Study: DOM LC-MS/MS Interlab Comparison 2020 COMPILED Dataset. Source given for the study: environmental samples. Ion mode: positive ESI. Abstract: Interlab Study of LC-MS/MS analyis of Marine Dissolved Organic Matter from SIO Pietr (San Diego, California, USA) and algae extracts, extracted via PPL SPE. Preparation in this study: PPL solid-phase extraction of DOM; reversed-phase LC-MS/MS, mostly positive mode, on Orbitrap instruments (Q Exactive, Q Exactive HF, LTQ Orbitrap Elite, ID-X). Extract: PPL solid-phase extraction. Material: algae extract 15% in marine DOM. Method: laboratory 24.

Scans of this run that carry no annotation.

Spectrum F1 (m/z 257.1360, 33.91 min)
mzs = { 69.9964,91.9537,123.0093,130.1718,168.1043,195.0402,211.8692,222.7909,257.1361 };
intensities = { 35,39,36,38,39,40,37,37,999 };

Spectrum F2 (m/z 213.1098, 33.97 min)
mzs = { 88.0902,89.9742,98.0431,114.0896,131.0268,153.0911,213.1101 };
intensities = { 57,70,68,71,67,96,999 };

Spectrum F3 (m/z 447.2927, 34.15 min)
mzs = { 73.0395,87.8616,106.9696,113.9363,142.0113,149.0235,168.0718,268.9172,379.0848,447.2931 };
intensities = { 48,45,48,58,55,72,49,59,52,999 };

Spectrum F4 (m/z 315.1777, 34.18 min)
mzs = { 125.0933,215.1172,215.1297,248.2701,315.1782 };
intensities = { 26,52,156,28,999 };

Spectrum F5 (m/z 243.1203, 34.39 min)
mzs = { 138.9170,215.0761,243.1206 };
intensities = { 35,264,999 };

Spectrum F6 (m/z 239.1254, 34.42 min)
mzs = { 53.9445,105.9705,172.9722,225.1589,239.1258 };
intensities = { 79,116,102,110,999 };

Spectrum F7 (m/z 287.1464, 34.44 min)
mzs = { 51.0185,61.9860,85.9394,111.1168,190.1548,230.2823,287.1469 };
intensities = { 50,51,62,102,63,53,999 };

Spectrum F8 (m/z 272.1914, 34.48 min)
mzs = { 53.8965,75.0580,94.8658,215.9774,216.0895,272.1913 };
intensities = { 28,37,35,36,32,999 };

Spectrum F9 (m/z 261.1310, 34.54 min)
mzs = { 53.9432,60.0055,151.8183,215.1277,216.2360,240.8881,261.1309 };
intensities = { 40,43,44,373,44,45,999 };

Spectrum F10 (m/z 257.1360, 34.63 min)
mzs = { 66.0767,73.8753,83.1029,133.0681,222.2620,227.1246,257.1361 };
intensities = { 50,65,57,69,73,68,999 };

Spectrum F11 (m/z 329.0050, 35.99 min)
mzs = { 98.9842,116.9949,127.0224,131.0934,174.9921,176.9892,211.1313,252.9974 };
intensities = { 999,64,31,38,259,124,35,46 };

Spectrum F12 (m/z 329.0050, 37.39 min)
mzs = { 98.9842,116.9947,123.0626,154.1116,174.9923,176.9891,219.8454,251.0001,252.9972,304.1731 };
intensities = { 999,50,33,33,276,151,52,31,69,44 };
